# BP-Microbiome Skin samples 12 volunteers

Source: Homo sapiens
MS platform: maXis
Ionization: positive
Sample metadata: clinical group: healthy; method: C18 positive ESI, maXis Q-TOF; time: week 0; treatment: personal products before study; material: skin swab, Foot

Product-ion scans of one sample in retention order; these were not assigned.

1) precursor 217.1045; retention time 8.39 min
80.9483(18)
81.0663(7)
82.9439(23)
122.1164(8)
151.9393(23)
158.0816(21)
159.0934(24)
174.9558(17)
185.1849(18)
191.1209(10)
199.0847(27)
200.1119(25)
217.1037(100)

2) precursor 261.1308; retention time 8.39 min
82.9439(25)
126.0669(15)
135.0028(21)
167.0305(29)
167.9361(14)
184.8902(29)
186.1058(15)
217.1293(28)
261.1330(100)

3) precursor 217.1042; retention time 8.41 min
90.9760(15)
92.9049(13)
145.0696(5)
158.0795(8)
172.0989(7)
173.1018(7)
174.9558(3)
176.9467(11)
183.1750(10)
199.1233(10)
217.1045(100)

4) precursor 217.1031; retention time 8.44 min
90.0323(16)
103.0429(13)
105.0707(17)
158.0870(22)
165.0812(16)
172.0989(16)
172.1172(30)
173.1149(16)
175.9670(15)
177.0763(14)
194.1089(22)
217.1041(100)

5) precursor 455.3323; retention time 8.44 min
80.9468(35)
96.0953(29)
196.9246(49)
224.1182(27)
243.8486(34)
282.2514(31)
287.1654(27)
388.7047(37)
408.2267(41)
408.9379(40)
411.3655(28)
420.8950(28)
452.3552(26)
455.3326(100)

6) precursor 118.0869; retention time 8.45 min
97.0154(5)
115.9188(11)
115.9680(22)
118.0858(100)

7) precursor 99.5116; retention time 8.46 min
74.9383(39)
88.0048(53)
97.0073(100)

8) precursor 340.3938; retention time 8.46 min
111.0924(20)
130.0802(20)
178.0829(21)
188.0689(14)
198.9915(14)
209.2118(15)
213.1405(19)
218.9168(21)
243.2466(25)
244.8459(24)
281.1036(21)
321.2056(19)
338.3406(15)
340.3940(100)

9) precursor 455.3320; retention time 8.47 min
159.0808(21)
198.8653(21)
208.1493(25)
211.0185(25)
225.0267(28)
235.2127(22)
236.2321(22)
254.1081(22)
272.9874(25)
369.1948(21)
375.3431(22)
385.9698(22)
395.2220(33)
455.3336(100)

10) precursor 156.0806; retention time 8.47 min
155.0598(28)
155.1043(34)
156.0803(100)
156.1169(40)

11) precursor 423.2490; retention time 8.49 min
113.1276(41)
157.0363(38)
173.0114(45)
181.0475(74)
206.0179(45)
225.0473(40)
280.1243(41)
339.1818(38)
359.2065(79)
377.2219(100)
378.3553(40)
395.2231(83)
400.2522(44)
402.2183(38)

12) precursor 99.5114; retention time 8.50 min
74.9348(64)
80.9374(65)
97.0074(77)
98.0065(100)

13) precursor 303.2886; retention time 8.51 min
82.9492(83)
103.0750(100)
109.0982(68)
116.9676(83)
127.0866(70)
213.1606(80)
218.0908(58)
223.1309(70)
228.0724(55)
247.2466(79)
265.2519(63)
285.2790(73)
286.2863(56)
301.2116(68)

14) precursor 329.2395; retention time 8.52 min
77.0070(63)
95.0865(46)
109.0608(61)
131.0910(96)
205.0603(78)
260.1451(50)
272.9575(70)
285.2581(62)
286.2729(41)
287.2828(67)
308.9055(45)
309.1816(74)
313.7740(86)
329.2400(100)

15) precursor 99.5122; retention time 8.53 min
97.0084(100)
99.5110(98)

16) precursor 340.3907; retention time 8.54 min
198.0811(16)
217.0647(23)
256.2579(29)
281.1602(17)
285.0938(18)
301.2222(29)
323.2251(19)
325.3157(10)
326.1337(10)
338.1430(26)
338.2491(24)
340.3945(100)

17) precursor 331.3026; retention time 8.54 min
106.0326(56)
111.1133(65)
148.0803(58)
158.0819(58)
162.9137(75)
177.1000(56)
179.2307(80)
245.1165(65)
268.2716(59)
285.1844(67)
292.2778(68)
313.2252(67)
329.2395(87)
331.3023(100)

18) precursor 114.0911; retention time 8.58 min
96.0807(23)
114.0913(100)

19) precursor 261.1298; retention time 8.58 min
82.9439(18)
102.0685(22)
176.0910(27)
204.0257(32)
261.1287(100)

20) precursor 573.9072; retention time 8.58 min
89.0579(66)
102.0665(62)
113.1299(64)
130.0961(62)
166.0942(64)
177.1095(100)
249.9771(61)
250.9146(68)
278.1651(61)
377.2212(78)
439.2535(71)
501.0414(78)
510.0971(63)
562.9103(82)

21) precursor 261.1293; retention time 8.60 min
111.1196(50)
186.1194(45)
192.9860(28)
200.1175(37)
247.0938(46)
261.1327(100)

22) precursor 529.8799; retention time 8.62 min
133.0847(89)
134.0897(57)
166.0941(60)
199.1261(69)
221.1520(62)
242.8809(56)
276.1570(62)
395.2220(50)
396.7291(45)
442.3358(57)
445.9219(50)
519.4012(50)
521.3739(100)
522.3730(88)

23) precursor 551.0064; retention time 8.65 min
102.0685(53)
109.1004(53)
115.9657(58)
167.0743(45)
267.9951(61)
307.9389(54)
320.9100(51)
323.2789(47)
337.2373(68)
368.3780(49)
413.2667(50)
490.3265(51)
528.9910(53)
536.9992(100)

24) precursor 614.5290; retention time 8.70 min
124.0882(44)
158.9579(41)
160.0375(43)
202.0993(44)
226.1078(41)
273.1975(47)
297.2744(48)
321.2090(61)
413.2557(43)
507.1468(42)
584.3944(48)
596.5113(100)
596.5459(50)
597.5282(43)

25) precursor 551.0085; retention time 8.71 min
115.9637(67)
178.1571(69)
224.8805(68)
242.8963(77)
261.1081(77)
280.2665(100)
322.8643(75)
349.0016(79)
350.9503(77)
413.2594(96)
414.2702(75)
415.2571(77)
489.1825(71)
542.3840(69)

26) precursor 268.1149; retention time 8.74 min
87.0395(37)
101.0596(61)
108.0439(31)
111.1132(45)
132.9915(64)
140.0660(64)
161.0902(56)
172.0969(96)
186.1106(86)
187.1139(100)
199.1230(47)
225.8711(65)
226.9390(59)
247.9692(53)

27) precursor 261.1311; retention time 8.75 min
80.9481(16)
103.0367(17)
108.0645(2)
124.0836(24)
125.0754(20)
137.0894(26)
161.9619(15)
189.0882(20)
241.0932(25)
261.1314(100)

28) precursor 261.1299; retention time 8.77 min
80.9517(26)
82.9474(35)
123.1157(28)
162.0075(31)
163.0060(29)
172.0962(23)
175.0977(23)
179.0736(27)
195.0154(23)
229.8924(22)
261.1277(100)

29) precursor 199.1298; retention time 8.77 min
91.9626(34)
112.9586(41)
153.9601(37)
158.9729(26)
173.8767(4)
175.9589(34)
177.9501(23)
199.1267(100)

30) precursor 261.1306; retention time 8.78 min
114.9661(24)
178.0404(47)
186.1058(31)
200.0163(51)
205.0946(37)
205.1259(25)
215.1273(25)
228.8899(18)
237.9922(49)
243.1102(34)
245.0637(47)
247.1094(35)
261.1300(100)

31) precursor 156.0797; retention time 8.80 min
83.0453(22)
156.0797(100)

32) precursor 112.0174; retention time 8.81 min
97.0114(100)
98.0027(88)
109.0204(97)
110.0180(93)

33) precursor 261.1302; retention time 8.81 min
110.0701(15)
127.1091(13)
134.1035(24)
135.0975(24)
138.0876(15)
161.1308(6)
186.1220(21)
219.1198(15)
220.0890(25)
220.1421(17)
221.0662(18)
233.8914(4)
259.0820(24)
261.1299(100)

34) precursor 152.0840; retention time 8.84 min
110.0764(64)
111.0610(52)
118.9649(38)
124.0889(54)
136.0443(22)
152.0849(100)

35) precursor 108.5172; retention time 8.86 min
97.5074(56)
98.0165(14)
99.5132(79)
100.5080(100)

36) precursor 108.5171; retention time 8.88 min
93.8924(75)
97.0055(88)
98.0126(100)

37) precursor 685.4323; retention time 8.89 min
97.1113(26)
101.1167(28)
172.0962(28)
173.1488(24)
195.0627(26)
223.1430(26)
231.1209(25)
239.8481(28)
240.1345(28)
391.2995(24)
469.8860(24)
495.2733(25)
498.3661(40)
685.4359(100)

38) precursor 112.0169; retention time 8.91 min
83.0598(75)
93.0046(100)
98.0047(94)
100.0183(95)
110.0118(89)

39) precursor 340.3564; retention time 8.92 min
88.0775(17)
90.9779(14)
97.0663(13)
110.0722(38)
162.9147(13)
163.1152(13)
229.1457(12)
280.1147(19)
299.1558(16)
300.3018(15)
324.1838(17)
338.2785(18)
338.3347(17)
340.3561(100)

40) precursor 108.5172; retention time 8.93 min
97.0056(100)

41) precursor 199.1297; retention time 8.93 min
127.8521(30)
153.0391(33)
156.0714(29)
158.0870(21)
158.1045(11)
177.9583(27)
199.1313(100)

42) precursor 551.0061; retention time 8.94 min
181.1601(58)
194.1199(54)
239.1222(53)
240.0792(68)
258.2412(60)
280.2673(79)
281.2632(64)
295.1671(58)
298.2740(100)
416.8672(58)
527.9867(61)
534.4890(68)
540.9547(59)
549.4370(96)

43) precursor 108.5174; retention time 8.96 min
88.0067(100)
92.0485(24)

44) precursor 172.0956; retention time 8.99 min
87.0377(39)
114.0876(18)
126.9680(38)
146.0770(33)
158.9881(34)
172.0928(100)

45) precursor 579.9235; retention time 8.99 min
81.0269(46)
90.9760(46)
115.1117(100)
173.1519(75)
175.1241(46)
185.1321(85)
214.1547(67)
243.1797(75)
282.2748(71)
289.2408(45)
312.7295(71)
369.3477(47)
464.3781(44)
576.5423(44)

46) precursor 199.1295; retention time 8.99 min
152.1183(43)
167.8383(19)
177.9629(47)
179.9794(56)
180.1127(52)
181.9744(31)
182.0468(27)
199.1310(100)

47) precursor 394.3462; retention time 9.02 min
90.9779(19)
118.9758(15)
167.0460(16)
218.9375(19)
221.0042(15)
301.8679(18)
313.1656(19)
314.1690(19)
322.2558(16)
354.1866(20)
367.1863(21)
374.3194(16)
383.1982(16)
394.3474(100)

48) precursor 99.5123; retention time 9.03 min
88.0030(88)
97.9556(63)
98.0036(100)

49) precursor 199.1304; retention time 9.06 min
80.9608(33)
89.9399(31)
102.0927(35)
127.0420(23)
155.9697(33)
159.0684(28)
159.9421(32)
164.9332(27)
177.0367(45)
177.9955(47)
182.9627(28)
199.1291(100)

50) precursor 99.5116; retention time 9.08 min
88.0048(40)
90.5045(53)
97.0076(67)
99.5122(100)

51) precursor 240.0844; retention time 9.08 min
90.9779(38)
95.0886(36)
130.9637(41)
158.0830(37)
163.1153(22)
171.0314(38)
172.0968(100)
173.0940(31)
183.1186(32)
186.2198(38)
201.1087(39)
223.1164(42)
236.9722(25)
240.0855(76)

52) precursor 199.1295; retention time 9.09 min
97.0663(26)
147.0758(20)
148.9743(30)
157.0963(33)
157.9496(25)
159.9446(35)
182.9572(19)
199.1291(100)

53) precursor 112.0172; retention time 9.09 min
98.0060(35)
99.9766(43)
106.0142(70)
107.0134(81)
110.0180(100)

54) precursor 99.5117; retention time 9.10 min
88.0178(12)
97.0076(100)

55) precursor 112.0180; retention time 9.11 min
88.0048(79)
90.9778(92)
97.0095(95)
101.0128(100)
107.0113(86)
109.0194(84)

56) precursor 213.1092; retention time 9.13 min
112.0730(65)
130.9978(53)
147.0468(68)
153.0858(43)
166.9920(47)
170.0811(71)
195.1243(100)
211.1600(65)

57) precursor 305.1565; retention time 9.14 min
80.9518(27)
87.0526(20)
136.0465(13)
158.9655(19)
186.1085(15)
187.1133(19)
192.9584(15)
237.1251(17)
256.8693(17)
260.8127(19)
263.1293(15)
276.1264(14)
279.9017(11)
305.1565(100)

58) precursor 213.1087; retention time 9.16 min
130.0823(100)
169.0897(26)
172.1094(44)
191.0138(29)
195.1230(72)
196.1276(36)
197.1814(39)
204.1450(26)

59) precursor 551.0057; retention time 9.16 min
93.0660(42)
115.9659(54)
205.1033(41)
230.9760(34)
242.8500(41)
254.1114(36)
323.2182(51)
334.1887(35)
497.9005(44)
527.9872(100)
528.9820(65)
536.9932(41)
539.5270(38)
548.3358(41)

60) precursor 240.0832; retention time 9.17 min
87.0416(16)
89.0617(33)
158.0810(63)
172.0968(58)
180.0676(25)
197.1760(34)
198.0870(21)
200.1150(19)
204.0600(25)
220.9572(11)
222.1378(31)
225.1165(19)
240.0804(100)
